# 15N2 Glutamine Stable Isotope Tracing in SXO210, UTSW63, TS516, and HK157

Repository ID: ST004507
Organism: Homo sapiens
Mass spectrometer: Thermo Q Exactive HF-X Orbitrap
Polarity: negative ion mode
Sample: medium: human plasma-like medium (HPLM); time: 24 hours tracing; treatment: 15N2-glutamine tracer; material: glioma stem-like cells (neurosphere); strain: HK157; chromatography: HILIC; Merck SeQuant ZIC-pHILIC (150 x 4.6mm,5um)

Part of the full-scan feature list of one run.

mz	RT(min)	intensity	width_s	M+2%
198.038	6.46	1.2e5	7	-
282.084	6.46	8.1e4	9	-
218.006	6.46	6.8e4	42	-
403.000	6.46	4.9e4	18	-
185.994	6.48	6.8e5	30	-
202.026	6.48	9.4e4	69	-
253.080	6.48	4.2e4	5	-
209.010	6.48	4.1e4	32	-
137.024	6.48	3.6e4	91	-
212.033	6.50	1.9e5	8	-
114.033	6.50	1.3e5	8	-
114.078	6.50	8.4e4	9	-
256.067	6.50	8.3e4	8	-
198.074	6.50	7.8e4	9	-
272.045	6.50	7.3e4	8	-
317.997	6.50	7.2e4	8	-
400.000	6.50	6.8e4	7	-
278.062	6.50	6.2e4	6	-
101.062	6.50	5.0e4	6	-
302.023	6.50	4.5e4	7	-
384.026	6.50	3.8e4	7	-
497.977	6.50	3.6e4	5	-
354.048	6.50	3.4e4	5	-
115.059	6.51	3.8e5	7	-
199.033	6.51	2.8e5	9	-
251.101	6.51	2.0e5	7	-
117.069	6.51	1.9e5	7	-
114.079	6.51	1.6e5	7	-
197.056	6.51	1.2e5	7	-
172.014	6.51	1.1e5	7	-
156.007	6.51	1.1e5	6	-
154.048	6.51	7.0e4	8	-
114.058	6.51	5.9e4	7	-
114.059	6.51	5.3e4	5	-
215.007	6.51	4.9e4	8	-
415.974	6.51	4.3e4	7	-
236.051	6.51	4.1e4	6	-
252.098	6.51	4.1e4	6	-
174.011	6.51	3.9e4	6	-
200.030	6.51	3.8e4	8	-
338.071	6.51	3.4e4	5	-
196.072	6.53	2.2e5	8	-
112.017	6.53	7.6e4	6	-
155.009	6.53	7.4e4	9	-
385.113	6.53	4.3e4	19	-
211.082	6.53	3.7e4	9	-
105.019	6.55	1.8e5	5	-
182.043	6.55	6.2e4	8	-
166.054	6.57	3.4e5	55	-
166.993	6.57	5.6e4	12	-
144.973	6.57	3.9e4	10	-
128.959	6.59	1.1e5	7	-
150.017	6.59	6.0e4	7	-
330.942	6.59	4.6e4	14	-
138.031	6.59	4.3e4	89	-
346.916	6.59	3.5e4	16	-
232.020	6.59	3.5e4	6	-
129.032	6.61	5.1e5	8	-
142.975	6.61	5.0e5	12	-
112.985	6.61	4.1e5	8	-
202.987	6.61	2.2e5	9	-
140.986	6.61	2.1e5	6	-
91.004	6.61	1.6e5	7	-
210.038	6.61	1.2e5	8	-
213.013	6.61	9.9e4	6	-
248.939	6.61	8.6e4	8	-
256.086	6.61	5.4e4	9	-
84.991	6.61	4.8e4	10	-
211.035	6.61	4.6e4	6	-
232.965	6.61	4.5e4	9	-
264.913	6.61	3.6e4	26	-
214.010	6.61	3.5e4	10	-
105.019	6.63	3.2e5	6	-
187.010	6.63	1.2e5	12	-
209.004	6.63	4.6e4	17	-
119.011	6.63	4.2e4	10	-
79.957	6.63	3.4e4	7	-
305.078	6.65	1.1e5	7	-
129.032	6.67	1.5e5	6	-
357.050	6.67	1.4e5	8	-
521.056	6.67	7.1e4	9	-
311.024	6.67	6.3e4	9	-
238.091	6.67	5.8e4	8	-
463.014	6.67	5.2e4	9	-
413.016	6.67	4.4e4	8	-
523.036	6.67	4.3e4	9	-
321.052	6.67	4.3e4	8	-
605.039	6.67	4.1e4	8	-
560.991	6.67	3.6e4	5	-
448.179	6.67	3.3e4	6	-
322.069	6.69	4.6e5	7	-
275.047	6.69	3.5e5	9	-
497.172	6.69	3.2e5	7	-
295.050	6.69	2.4e5	9	-
338.043	6.69	2.0e5	8	-
513.146	6.69	1.8e5	7	-
341.076	6.69	1.6e5	9	-
401.097	6.69	1.6e5	8	-
423.079	6.69	8.7e4	9	-
238.088	6.69	5.9e4	7	-
397.042	6.69	5.9e4	8	-
539.009	6.69	4.3e4	7	-
381.069	6.69	3.9e4	6	-
141.007	6.69	3.8e4	47	-
455.027	6.69	3.7e4	8	-
417.154	6.69	3.6e4	7	-
335.068	6.71	4.7e5	8	-
439.053	6.71	1.1e5	9	-
257.057	6.71	9.9e4	10	-
417.071	6.71	8.5e4	8	-
297.047	6.71	8.5e4	9	-
381.010	6.71	7.6e4	20	-
141.021	6.71	7.1e4	19	-
395.080	6.71	6.2e4	6	-
79.957	6.71	6.0e4	7	-
505.082	6.71	5.4e4	8	-
478.987	6.71	5.1e4	15	-
537.030	6.71	4.3e4	8	-
579.175	6.71	3.7e4	6	-
603.059	6.71	3.7e4	6	-
141.047	6.73	1.7e5	9	-
203.023	6.73	9.2e4	10	-
396.984	6.73	5.6e4	16	-
477.083	6.73	3.9e4	6	-
621.012	6.73	3.8e4	8	-
483.100	6.73	3.7e4	9	-
174.992	6.75	1.9e5	83	-
141.026	6.75	3.4e4	28	-
580.905	6.75	3.3e4	22	-
336.971	6.77	3.5e4	25	-
157.028	6.77	3.5e4	22	-
141.048	6.79	1.8e5	13	-
299.006	6.79	1.2e5	15	-
236.992	6.79	9.5e4	28	-
116.928	6.79	3.8e4	27	-
564.873	6.79	3.4e4	26	-
201.025	6.81	7.1e5	33	-
238.994	6.81	1.1e5	25	-
141.020	6.81	9.3e4	33	-
146.082	6.81	6.1e4	8	-
365.031	6.81	5.8e4	17	-
387.026	6.81	5.3e4	20	-
458.909	6.81	5.2e4	22	-
132.982	6.81	4.7e4	33	-
540.912	6.81	4.7e4	23	-
226.002	6.81	4.1e4	9	-
314.980	6.81	3.5e4	9	-
141.023	6.81	3.3e4	14	-
109.004	6.83	4.7e5	6	-
305.023	6.83	1.2e5	21	-
263.012	6.83	1.1e5	74	-
220.119	6.83	9.4e4	8	-
105.019	6.83	8.3e4	7	-
141.014	6.83	8.0e4	21	-
157.027	6.83	4.4e4	36	-
427.018	6.83	3.6e4	19	-
606.941	6.83	3.5e4	18	-
276.943	6.83	3.4e4	39	-
192.958	6.83	3.3e4	54	-
127.001	6.85	7.1e5	11	-
72.993	6.85	6.1e5	20	-
223.020	6.85	2.6e5	30	-
410.987	6.85	9.7e4	20	-
320.997	6.85	8.0e4	19	-
524.938	6.85	6.6e4	21	-
403.000	6.85	6.0e4	22	-
442.992	6.85	5.7e4	20	-
508.964	6.85	5.7e4	19	-
183.027	6.85	4.3e4	6	-
125.025	6.85	3.7e4	35	-
204.005	6.85	3.4e4	19	-
360.989	6.86	1.3e5	23	-
157.036	6.86	5.4e4	8	-
264.953	6.86	3.5e4	26	-
137.035	6.88	1.1e5	8	-
176.056	6.88	4.6e4	18	-
352.938	6.88	3.9e4	27	-
262.069	6.90	1.6e5	9	-
173.957	6.90	1.1e5	64	-
284.051	6.90	7.9e4	9	-
278.043	6.90	7.6e4	8	-
218.022	6.90	5.8e4	8	-
102.019	6.92	5.3e5	7	-
128.010	6.92	4.4e5	61	-
202.048	6.92	1.1e5	9	-
186.997	6.92	8.2e4	13	-
300.025	6.92	7.5e4	9	-
382.028	6.92	5.4e4	8	-
344.072	6.92	4.5e4	5	-
119.011	6.92	4.1e4	12	-
384.834	6.92	3.7e4	8	-
374.920	6.92	3.4e4	19	-
140.986	6.94	1.8e5	26	-
156.954	6.94	4.3e4	26	-
265.044	6.94	4.2e4	7	-
238.025	6.94	3.8e4	7	-
217.029	6.96	3.9e5	12	-
154.947	6.98	2.9e5	57	-
75.009	7.00	4.2e5	12	-
170.997	7.00	3.3e5	9	-
